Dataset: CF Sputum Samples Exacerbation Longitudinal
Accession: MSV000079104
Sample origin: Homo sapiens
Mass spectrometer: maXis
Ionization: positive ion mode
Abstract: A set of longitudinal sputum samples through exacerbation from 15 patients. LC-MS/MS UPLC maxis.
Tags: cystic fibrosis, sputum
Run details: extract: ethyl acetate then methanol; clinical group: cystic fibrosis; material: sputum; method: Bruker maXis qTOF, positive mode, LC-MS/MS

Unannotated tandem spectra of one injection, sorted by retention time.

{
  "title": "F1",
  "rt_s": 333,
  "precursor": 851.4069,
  "mzs": [215.147,216.144,257.145,259.926,437.198,438.203,439.202,439.211,511.257,572.840,671.396,745.874,761.045,779.370,809.045],
  "intensities": [4,4,4,3,100,37,11,5,4,3,3,4,3,5,3]
}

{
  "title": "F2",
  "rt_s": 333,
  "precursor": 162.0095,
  "mzs": [97.957,101.950,107.070,116.934,122.015,133.982,134.060,135.103,138.954,140.031,142.983,145.081,146.086,146.968,149.113,152.953,153.140,156.967],
  "intensities": [45,31,41,83,40,44,50,39,51,29,100,46,31,39,33,47,34,41]
}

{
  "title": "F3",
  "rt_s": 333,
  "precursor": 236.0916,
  "mzs": [105.072,107.085,110.109,110.976,113.961,120.027,121.028,135.002,163.983,170.011,173.928,192.960,194.956,196.965,199.149,200.948,201.948,221.034],
  "intensities": [41,39,45,40,42,49,47,100,48,47,44,47,39,43,39,78,47,41]
}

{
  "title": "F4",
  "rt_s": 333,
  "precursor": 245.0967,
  "mzs": [107.085,111.023,117.071,134.032,135.083,136.042,145.037,150.041,155.000,156.047,160.993,169.049,176.904,181.070,185.013,199.925,209.057,239.938],
  "intensities": [58,19,21,19,100,19,20,19,19,22,19,21,19,22,21,19,23,19]
}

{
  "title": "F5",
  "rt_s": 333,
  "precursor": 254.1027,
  "mzs": [97.992,119.085,135.080,136.934,142.976,148.005,163.051,190.058,195.938,199.911,204.889,204.914,214.934,219.071,222.923,225.024,229.936,232.936],
  "intensities": [84,57,100,54,61,58,55,55,56,54,62,57,55,62,55,67,66,71]
}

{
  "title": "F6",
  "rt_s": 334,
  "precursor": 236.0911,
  "mzs": [119.041,121.087,123.955,128.025,134.948,135.080,141.041,153.118,163.046,170.959,174.951,175.056,178.084,200.947,201.949,213.928,216.927,222.949],
  "intensities": [51,43,42,53,39,71,84,43,46,39,43,45,50,100,52,63,39,83]
}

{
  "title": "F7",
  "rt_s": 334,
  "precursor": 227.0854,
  "mzs": [107.088,110.974,121.104,123.037,127.005,132.901,135.083,143.004,145.015,153.089,158.918,160.049,164.930,166.963,188.967,191.038,200.955,218.076],
  "intensities": [55,52,61,62,51,60,100,61,54,51,53,53,51,51,58,60,59,58]
}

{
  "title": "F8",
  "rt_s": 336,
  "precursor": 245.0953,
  "mzs": [98.976,107.085,110.976,114.034,119.086,128.985,135.082,145.031,156.047,167.001,169.054,200.951,209.048,217.992,227.059,230.930,235.068,236.005],
  "intensities": [61,68,38,21,27,23,100,47,40,31,20,19,25,20,27,24,31,26]
}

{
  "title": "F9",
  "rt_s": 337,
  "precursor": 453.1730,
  "mzs": [104.110,119.087,136.928,170.055,214.033,218.041,225.979,241.034,284.047,312.886,334.995,344.894,353.871,368.389,373.029,388.891,407.077,453.169],
  "intensities": [28,36,29,30,31,27,28,46,29,30,27,30,29,27,34,31,30,100]
}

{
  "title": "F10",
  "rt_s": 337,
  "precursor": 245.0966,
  "mzs": [91.054,98.976,102.016,107.086,110.975,119.088,135.082,136.083,136.991,140.985,141.043,143.001,158.997,167.002,169.054,173.011,181.074,191.039],
  "intensities": [14,36,20,48,61,27,100,23,17,16,15,19,24,15,15,21,17,16]
}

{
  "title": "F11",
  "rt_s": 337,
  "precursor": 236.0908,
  "mzs": [98.976,105.028,107.086,110.974,112.993,124.991,128.985,135.083,142.044,147.050,155.921,158.970,173.931,178.943,183.929,193.949,195.921,216.999],
  "intensities": [100,47,94,60,69,51,46,80,56,46,59,43,49,47,43,44,43,49]
}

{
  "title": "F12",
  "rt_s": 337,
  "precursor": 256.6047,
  "mzs": [97.992,105.067,107.086,110.017,110.976,111.019,119.088,135.081,136.084,143.043,147.103,155.004,161.065,164.924,165.060,169.053,173.012,236.948],
  "intensities": [18,26,38,18,35,21,42,100,23,18,18,25,18,18,17,63,20,28]
}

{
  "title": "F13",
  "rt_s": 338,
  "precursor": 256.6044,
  "mzs": [87.019,107.085,110.974,124.987,135.079,140.985,156.043,158.927,168.003,187.046,204.930,214.924,216.927,229.939,231.935,234.936,239.941,252.952],
  "intensities": [28,100,25,27,33,44,27,40,29,27,27,37,48,29,27,40,31,27]
}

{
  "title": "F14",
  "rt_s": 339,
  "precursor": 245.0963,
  "mzs": [107.013,107.086,111.082,132.035,133.041,135.081,149.975,158.996,163.064,169.055,177.007,191.044,197.963,208.948,212.935,213.042,225.016,239.939],
  "intensities": [26,100,31,29,25,57,27,25,25,28,25,26,25,26,28,32,25,30]
}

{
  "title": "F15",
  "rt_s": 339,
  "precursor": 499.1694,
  "mzs": [158.998,203.017,203.047,217.055,231.021,233.073,277.070,277.959,300.886,319.093,349.389,374.861,390.134,404.874,437.199,438.194,439.199,453.163],
  "intensities": [15,24,19,16,18,16,17,16,15,23,16,15,19,18,100,18,18,25]
}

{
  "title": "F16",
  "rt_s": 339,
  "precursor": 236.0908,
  "mzs": [97.992,105.886,107.086,120.093,133.036,134.034,135.081,135.979,164.079,164.923,166.932,181.079,182.827,182.940,191.944,192.966,200.948,233.052],
  "intensities": [72,55,87,55,56,70,100,64,57,54,68,69,60,60,57,59,97,55]
}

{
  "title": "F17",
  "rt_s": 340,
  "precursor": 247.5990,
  "mzs": [87.017,98.977,107.086,110.977,119.086,123.038,124.987,128.987,135.081,140.988,143.003,156.047,175.060,200.013,200.946,209.948,232.949,235.071],
  "intensities": [30,53,74,46,35,28,19,22,100,21,18,44,19,22,17,17,18,17]
}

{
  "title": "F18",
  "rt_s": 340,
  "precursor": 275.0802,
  "mzs": [96.022,98.975,107.084,108.091,124.991,127.034,134.944,135.083,147.042,158.999,163.057,169.052,169.137,173.928,185.009,196.914,222.930,223.928],
  "intensities": [15,16,36,15,20,14,31,100,12,13,15,29,13,19,19,12,12,14]
}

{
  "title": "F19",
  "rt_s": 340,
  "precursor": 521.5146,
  "mzs": [119.086,128.959,250.991,255.037,277.087,282.038,339.061,369.873,379.061,416.737,428.883,437.202,451.487,451.527,452.000,480.493,489.515,498.994],
  "intensities": [76,36,36,36,36,43,41,38,45,39,42,100,37,41,45,66,37,44]
}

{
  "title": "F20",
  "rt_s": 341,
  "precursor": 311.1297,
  "mzs": [119.085,123.046,131.982,142.941,154.931,171.014,174.904,182.023,191.922,192.966,196.923,207.114,215.953,243.891,249.904,260.916,260.936,308.915],
  "intensities": [28,20,21,100,23,21,25,28,27,30,27,23,19,21,22,24,19,23]
}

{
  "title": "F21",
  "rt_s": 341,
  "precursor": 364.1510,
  "mzs": [97.991,135.085,136.924,154.933,172.947,188.986,190.954,192.879,202.950,210.981,228.903,243.163,263.177,320.909,323.218,341.132,342.106,362.241],
  "intensities": [10,11,100,74,48,9,21,14,11,9,19,9,8,15,10,18,9,8]
}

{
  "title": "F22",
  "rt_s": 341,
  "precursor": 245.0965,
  "mzs": [96.023,98.975,105.070,107.087,110.980,119.086,124.991,135.082,139.039,140.982,145.003,156.048,160.941,178.998,191.038,192.944,221.929,230.924],
  "intensities": [26,39,41,41,37,37,34,100,26,65,25,32,28,31,43,25,26,26]
}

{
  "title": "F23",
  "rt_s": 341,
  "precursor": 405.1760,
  "mzs": [97.992,113.965,115.965,116.006,136.923,154.932,172.940,177.953,190.957,195.964,225.152,231.990,241.131,259.137,262.051,305.109,323.119,341.132],
  "intensities": [13,13,17,19,100,71,16,16,15,13,16,19,14,13,12,18,16,39]
}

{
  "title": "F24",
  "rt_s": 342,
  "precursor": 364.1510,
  "mzs": [136.923,138.918,154.933,156.949,172.946,185.953,190.952,210.891,243.170,246.920,252.940,308.861,309.876,323.116,341.137,342.010,344.902,362.245],
  "intensities": [100,9,56,6,21,6,14,9,9,6,6,15,6,8,8,6,7,10]
}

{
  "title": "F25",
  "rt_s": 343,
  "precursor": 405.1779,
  "mzs": [97.989,113.965,116.004,117.959,136.923,138.915,154.933,195.960,213.971,231.982,241.126,259.136,292.883,305.110,323.124,337.213,341.137,343.136],
  "intensities": [29,44,27,27,96,25,100,31,41,35,21,23,20,34,50,22,52,35]
}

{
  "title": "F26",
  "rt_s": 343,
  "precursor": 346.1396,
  "mzs": [136.923,149.062,151.057,154.934,155.934,156.931,172.945,184.940,190.958,194.903,228.909,254.900,256.887,259.157,260.886,285.919,326.867,341.087],
  "intensities": [100,13,14,47,17,15,60,13,29,12,27,16,15,13,14,15,18,13]
}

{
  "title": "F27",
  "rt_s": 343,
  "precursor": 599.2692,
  "mzs": [121.104,142.938,227.108,296.893,311.130,312.133,313.126,314.903,321.785,324.235,329.140,331.226,349.351,355.006,437.201,453.778,504.449,596.359],
  "intensities": [5,10,4,4,100,24,6,4,4,4,10,4,4,4,7,4,4,4]
}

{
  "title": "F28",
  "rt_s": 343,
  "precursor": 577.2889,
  "mzs": [142.942,144.932,166.089,216.999,254.147,288.891,311.130,312.133,313.123,313.150,316.866,329.138,330.906,332.863,344.905,352.154,353.145,360.150],
  "intensities": [16,8,8,5,5,8,100,9,10,6,6,12,7,8,5,6,6,6]
}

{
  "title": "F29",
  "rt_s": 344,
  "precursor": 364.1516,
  "mzs": [120.927,136.923,138.919,154.933,156.927,172.947,174.940,190.954,192.883,210.887,213.973,228.899,240.870,261.176,294.841,323.129,341.133,362.242],
  "intensities": [10,100,9,81,10,29,10,25,11,8,7,10,7,10,7,12,13,8]
}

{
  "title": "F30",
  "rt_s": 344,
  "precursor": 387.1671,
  "mzs": [136.924,138.919,154.933,172.944,190.956,192.881,210.890,225.153,228.902,272.840,290.849,305.108,308.862,323.122,326.872,341.129,344.886,359.139],
  "intensities": [100,7,66,46,16,9,17,7,6,14,6,9,11,8,10,18,6,11]
}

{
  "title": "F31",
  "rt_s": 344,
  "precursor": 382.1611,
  "mzs": [97.989,116.003,154.931,194.914,197.955,202.950,213.971,223.919,231.926,239.886,239.941,276.905,280.943,290.857,309.015,312.892,330.804,364.879],
  "intensities": [83,100,79,66,52,62,71,49,54,56,51,69,49,51,50,97,50,51]
}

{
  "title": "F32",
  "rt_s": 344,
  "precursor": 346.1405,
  "mzs": [107.087,121.104,136.922,138.917,154.932,172.944,199.934,209.956,210.894,216.931,246.916,261.182,292.907,297.897,300.923,310.855,321.992,325.907],
  "intensities": [12,13,100,10,74,45,12,14,14,16,17,11,15,11,13,12,11,11]
}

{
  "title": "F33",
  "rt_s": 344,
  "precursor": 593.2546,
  "mzs": [154.936,177.121,274.885,292.898,305.107,311.129,312.137,317.128,323.379,324.134,374.399,404.154,406.859,410.294,437.115,437.200,477.925,506.704],
  "intensities": [29,28,26,38,26,100,27,26,33,45,29,29,28,29,33,31,29,26]
}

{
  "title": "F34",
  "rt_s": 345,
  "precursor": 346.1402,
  "mzs": [120.929,136.923,138.919,139.083,143.043,154.934,164.016,164.930,170.967,172.940,210.891,228.902,243.165,264.946,272.840,290.894,299.896,308.859],
  "intensities": [13,100,19,13,15,84,17,16,14,22,20,13,25,14,18,14,14,14]
}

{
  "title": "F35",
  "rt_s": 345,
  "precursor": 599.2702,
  "mzs": [133.085,142.939,164.922,285.159,311.131,312.133,313.126,314.144,329.199,332.914,337.999,368.855,390.873,393.281,414.895,437.198,486.802,599.267],
  "intensities": [6,22,7,9,100,26,9,6,7,6,7,6,6,6,6,14,6,12]
}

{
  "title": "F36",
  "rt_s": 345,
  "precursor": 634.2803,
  "mzs": [256.874,274.884,292.900,355.858,394.850,412.030,419.741,424.832,425.062,437.203,438.197,442.881,443.076,444.077,461.086,593.258,594.252,611.253],
  "intensities": [50,100,59,40,31,41,31,38,81,57,32,34,58,33,63,46,31,55]
}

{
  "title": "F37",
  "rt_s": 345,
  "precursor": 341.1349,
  "mzs": [125.942,136.923,141.017,143.948,154.933,182.942,195.114,201.948,203.004,209.956,213.082,226.919,240.234,241.980,260.054,304.904,330.844,330.884],
  "intensities": [54,97,28,39,100,40,28,27,33,31,40,35,41,34,29,29,33,39]
}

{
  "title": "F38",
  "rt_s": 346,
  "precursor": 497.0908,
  "mzs": [136.922,154.933,154.999,185.017,231.021,249.028,250.918,263.054,265.073,305.114,311.129,319.088,323.122,326.878,341.134,384.119,437.206,453.165],
  "intensities": [99,52,56,68,61,48,49,49,68,62,79,49,59,61,100,67,61,49]
}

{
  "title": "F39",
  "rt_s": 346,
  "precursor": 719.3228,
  "mzs": [254.924,373.110,397.168,417.051,437.194,438.203,451.173,465.062,469.095,566.077,584.868,585.248,586.248,587.235,604.264,644.005,661.247,719.323],
  "intensities": [16,13,18,15,37,28,34,17,20,16,17,83,16,22,16,15,17,100]
}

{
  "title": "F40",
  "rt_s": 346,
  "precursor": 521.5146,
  "mzs": [184.077,266.974,288.862,306.892,325.853,359.875,370.868,378.690,385.013,414.887,431.000,437.199,442.984,452.007,453.053,459.822,480.492,518.196],
  "intensities": [100,57,53,51,54,52,68,59,60,58,62,80,58,51,55,57,97,96]
}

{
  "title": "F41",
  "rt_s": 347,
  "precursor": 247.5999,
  "mzs": [96.022,98.976,102.016,105.027,107.086,108.091,110.974,114.035,117.031,123.039,124.995,128.987,135.081,140.986,155.001,169.052,184.069,209.052],
  "intensities": [16,71,17,24,45,16,29,28,18,22,26,27,100,22,18,26,18,23]
}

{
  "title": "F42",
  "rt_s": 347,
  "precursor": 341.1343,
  "mzs": [95.090,136.922,139.036,151.008,154.935,156.914,165.004,190.953,199.071,200.951,216.899,224.942,259.108,262.260,280.893,280.947,299.890,312.837],
  "intensities": [23,100,24,25,40,22,24,36,22,53,22,26,22,20,21,22,20,28]
}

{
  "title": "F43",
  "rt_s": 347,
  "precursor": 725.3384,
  "mzs": [119.086,136.077,191.026,227.051,240.071,269.069,290.100,309.178,311.128,312.141,313.130,437.200,438.201,439.211,442.022,452.443,503.011,604.802],
  "intensities": [15,10,10,9,10,9,9,9,35,15,15,100,45,17,9,12,9,11]
}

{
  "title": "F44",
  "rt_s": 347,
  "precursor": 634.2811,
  "mzs": [158.051,274.884,292.901,310.907,311.127,338.889,360.256,385.681,425.083,426.463,437.197,438.203,443.077,444.074,447.837,522.151,593.257,617.921],
  "intensities": [27,51,65,32,57,27,27,37,29,26,100,54,75,38,27,29,30,31]
}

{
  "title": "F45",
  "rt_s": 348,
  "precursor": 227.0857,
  "mzs": [94.982,98.977,105.071,107.086,110.975,118.987,123.037,135.081,136.995,146.992,156.008,156.979,169.051,173.014,178.948,178.983,186.964,200.945],
  "intensities": [22,30,42,88,59,22,20,100,21,20,19,20,32,22,20,19,20,19]
}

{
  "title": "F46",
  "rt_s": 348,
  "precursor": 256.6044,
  "mzs": [107.088,124.033,135.081,136.084,141.973,154.986,155.003,158.998,167.004,169.057,191.944,192.944,192.994,203.025,222.934,233.049,234.944,252.942],
  "intensities": [71,20,100,31,19,21,44,21,27,34,22,21,19,42,20,20,20,19]
}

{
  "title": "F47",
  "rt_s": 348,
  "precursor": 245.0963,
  "mzs": [107.085,110.976,123.040,128.987,133.044,134.030,135.082,136.993,143.004,143.038,155.002,158.999,160.046,169.051,185.014,191.040,203.023,209.053],
  "intensities": [84,30,16,14,16,13,100,18,13,16,22,13,17,20,18,20,13,25]
}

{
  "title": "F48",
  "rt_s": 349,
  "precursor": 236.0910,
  "mzs": [98.984,105.076,107.087,110.976,124.033,124.991,135.041,135.082,136.086,141.043,168.925,173.949,182.931,190.917,191.016,191.925,198.923,216.887],
  "intensities": [51,49,100,77,45,47,41,43,63,48,45,49,49,44,43,52,43,42]
}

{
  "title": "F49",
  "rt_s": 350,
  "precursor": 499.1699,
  "mzs": [143.002,155.002,173.013,185.015,231.022,233.051,239.066,247.081,275.060,289.079,293.074,305.109,319.089,337.098,341.135,365.098,437.200,471.178],
  "intensities": [33,50,49,51,56,100,32,28,30,38,34,28,34,66,47,59,87,69]
}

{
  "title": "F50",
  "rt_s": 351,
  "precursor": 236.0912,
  "mzs": [105.032,105.071,107.089,110.975,111.019,124.004,131.955,133.044,135.082,136.990,141.985,169.049,175.027,178.057,183.152,185.017,189.044,200.949],
  "intensities": [32,59,77,29,29,29,37,31,100,27,29,34,29,33,30,29,28,29]
}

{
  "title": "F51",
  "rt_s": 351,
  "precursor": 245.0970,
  "mzs": [98.977,107.086,110.978,114.032,123.039,124.993,128.066,128.986,133.043,135.082,140.991,145.039,148.924,155.004,169.058,209.050,217.054,233.049],
  "intensities": [19,71,17,20,11,9,8,10,13,100,8,8,9,16,10,12,12,9]
}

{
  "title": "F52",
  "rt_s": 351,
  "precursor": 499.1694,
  "mzs": [110.977,155.003,167.004,173.013,215.041,231.023,233.050,245.053,247.068,249.034,261.060,277.077,307.089,319.090,355.110,365.095,453.164,471.173],
  "intensities": [72,100,61,45,57,69,53,41,52,63,43,60,47,58,42,54,63,79]
}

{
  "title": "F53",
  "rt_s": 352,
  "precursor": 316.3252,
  "mzs": [106.085,130.030,135.079,137.093,141.041,146.050,172.067,180.953,194.909,195.009,210.005,230.900,230.939,232.897,240.966,246.959,248.943,261.912],
  "intensities": [100,32,30,27,31,31,34,38,44,33,30,31,28,35,27,30,30,33]
}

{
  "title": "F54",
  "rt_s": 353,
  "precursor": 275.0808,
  "mzs": [98.976,107.087,110.981,119.087,135.082,150.939,155.005,159.008,162.993,169.056,181.075,187.918,194.937,203.024,213.914,231.935,232.934,234.961],
  "intensities": [34,50,28,35,100,24,26,21,21,41,22,25,28,35,23,48,25,34]
}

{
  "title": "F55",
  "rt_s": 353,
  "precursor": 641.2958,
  "mzs": [119.089,226.952,233.077,300.111,337.270,367.156,367.661,387.144,429.278,434.198,437.197,501.548,516.237,556.228,556.307,604.324,604.343,614.749],
  "intensities": [36,33,76,90,49,100,68,40,35,63,60,35,41,35,33,44,45,38]
}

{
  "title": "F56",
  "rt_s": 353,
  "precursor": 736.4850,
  "mzs": [117.093,129.099,135.085,156.073,300.055,322.275,338.917,365.047,378.914,413.283,437.199,438.203,439.202,491.397,512.847,649.095,687.070,730.185],
  "intensities": [10,11,8,8,8,15,10,8,10,10,100,27,11,9,10,8,8,10]
}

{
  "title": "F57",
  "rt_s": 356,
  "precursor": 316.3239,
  "mzs": [98.976,100.984,102.093,106.087,162.922,194.913,196.960,217.116,225.895,230.891,259.147,267.921,270.922,282.875,294.916,296.912,298.312,316.325],
  "intensities": [11,11,11,25,10,9,11,10,9,14,10,11,9,10,12,10,22,100]
}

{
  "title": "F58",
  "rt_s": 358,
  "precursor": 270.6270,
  "mzs": [98.988,107.086,110.976,129.038,135.081,136.084,136.933,140.983,149.061,154.944,156.046,156.942,169.052,172.955,192.958,210.970,249.907,250.934],
  "intensities": [28,43,60,26,100,46,95,34,24,25,48,26,74,24,66,46,26,29]
}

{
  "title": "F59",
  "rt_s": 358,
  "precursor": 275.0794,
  "mzs": [107.085,135.082,140.918,152.950,155.006,169.051,170.958,177.087,185.012,187.984,203.925,204.917,214.016,222.923,236.082,253.970,269.069,273.173],
  "intensities": [24,100,44,31,44,45,37,25,34,28,37,26,25,29,26,35,26,27]
}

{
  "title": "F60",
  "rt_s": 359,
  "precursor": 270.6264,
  "mzs": [98.976,107.086,117.999,128.987,135.082,136.086,136.930,146.048,149.038,154.988,165.953,169.052,170.055,171.050,241.943,248.064,251.063,254.954],
  "intensities": [22,100,18,37,60,38,45,32,23,20,21,54,19,20,19,19,21,23]
}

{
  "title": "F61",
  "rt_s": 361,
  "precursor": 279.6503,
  "mzs": [119.083,131.003,139.030,143.035,151.017,156.041,158.036,161.062,184.074,198.942,200.951,210.969,214.922,230.932,244.040,244.930,253.105,258.049],
  "intensities": [38,37,43,55,39,37,48,47,100,37,45,38,41,46,44,39,44,47]
}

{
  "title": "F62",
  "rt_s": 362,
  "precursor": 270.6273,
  "mzs": [100.994,118.920,135.085,136.929,150.041,154.942,182.098,185.016,188.918,192.961,205.950,206.004,214.951,228.979,228.987,232.994,233.952,236.988],
  "intensities": [56,100,74,68,45,64,38,48,45,54,42,46,47,39,45,38,49,39]
}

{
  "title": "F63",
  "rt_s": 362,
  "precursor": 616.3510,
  "mzs": [170.086,188.098,206.101,214.990,216.989,220.038,234.994,250.049,286.995,299.070,313.277,314.277,338.277,432.790,437.197,437.246,514.292,532.317],
  "intensities": [19,21,48,20,26,37,21,21,33,22,100,30,26,20,20,23,33,22]
}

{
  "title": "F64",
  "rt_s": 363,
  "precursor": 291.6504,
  "mzs": [135.085,155.008,178.137,184.072,197.893,200.968,202.882,202.911,210.964,226.958,233.922,239.944,240.111,242.935,248.902,249.186,269.925,270.049],
  "intensities": [48,40,41,40,47,45,50,43,46,47,42,43,50,52,43,100,52,63]
}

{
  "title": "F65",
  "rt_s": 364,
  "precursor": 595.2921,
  "mzs": [104.107,177.052,188.104,203.054,265.008,283.021,284.026,313.275,357.054,367.885,388.818,415.231,416.238,433.241,438.498,447.748,458.266,595.294],
  "intensities": [28,27,31,54,53,93,31,71,35,31,30,100,28,59,27,29,26,75]
}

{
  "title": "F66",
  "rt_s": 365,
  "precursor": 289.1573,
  "mzs": [104.107,107.087,113.959,128.066,128.986,129.004,136.934,152.899,154.941,157.017,162.949,172.958,199.006,221.937,228.986,230.942,260.934,262.944],
  "intensities": [100,41,42,36,36,36,59,36,93,39,38,40,40,39,38,46,47,40]
}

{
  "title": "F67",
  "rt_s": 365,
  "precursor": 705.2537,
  "mzs": [102.066,177.140,184.076,268.244,289.160,392.210,432.261,437.198,438.203,451.267,474.819,485.797,486.311,536.777,562.795,568.755,615.790,705.258],
  "intensities": [10,9,35,10,9,15,9,100,38,9,12,9,12,9,10,9,10,24]
}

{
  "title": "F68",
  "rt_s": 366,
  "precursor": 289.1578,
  "mzs": [102.983,125.000,132.040,136.932,143.968,145.049,154.944,161.136,162.934,172.953,189.901,213.004,228.983,230.099,230.939,244.202,248.943,274.033],
  "intensities": [40,42,39,94,41,38,43,39,35,100,42,48,40,42,44,37,42,47]
}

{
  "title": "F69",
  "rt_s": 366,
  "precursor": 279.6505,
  "mzs": [104.109,124.999,130.024,139.036,150.002,155.934,180.958,184.072,184.937,192.884,212.026,221.928,236.939,240.947,241.109,247.109,258.910,272.022],
  "intensities": [52,74,31,31,34,41,47,100,29,29,31,29,29,36,32,36,32,36]
}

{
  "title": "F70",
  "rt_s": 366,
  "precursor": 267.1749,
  "mzs": [98.985,112.993,127.008,128.986,133.063,135.087,136.931,140.977,174.932,190.964,192.916,200.909,213.004,226.934,230.930,231.926,238.949,248.939],
  "intensities": [100,11,11,8,9,12,18,11,10,13,11,10,13,10,10,9,10,9]
}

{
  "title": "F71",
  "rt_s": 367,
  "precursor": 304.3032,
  "mzs": [91.055,143.002,161.960,196.114,198.905,208.965,212.239,213.239,214.919,229.924,240.906,244.930,250.944,261.919,270.914,271.920,286.943,292.927],
  "intensities": [83,35,37,33,30,29,100,31,29,32,30,27,39,38,28,27,28,30]
}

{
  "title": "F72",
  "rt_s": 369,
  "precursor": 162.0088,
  "mzs": [97.990,104.012,106.064,107.048,115.965,122.019,133.034,133.979,134.097,134.944,135.107,136.935,140.036,140.963,142.935,149.121,154.963,155.068],
  "intensities": [48,46,34,41,44,83,41,100,43,37,41,30,31,39,38,92,54,62]
}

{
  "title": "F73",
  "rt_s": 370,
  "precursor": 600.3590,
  "mzs": [124.945,134.060,141.074,152.074,157.099,170.084,187.782,188.094,206.107,220.045,224.113,276.066,342.084,365.332,435.860,510.798,516.312,517.322],
  "intensities": [37,79,36,78,38,34,40,75,81,100,38,59,35,34,35,35,88,43]
}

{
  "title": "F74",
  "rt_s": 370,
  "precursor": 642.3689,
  "mzs": [185.194,188.091,197.770,206.104,295.857,306.077,339.289,340.301,390.169,507.489,519.027,540.318,541.324,558.323,559.326,573.268,588.328,606.396],
  "intensities": [33,49,33,39,43,33,47,62,32,34,34,41,32,100,34,35,37,32]
}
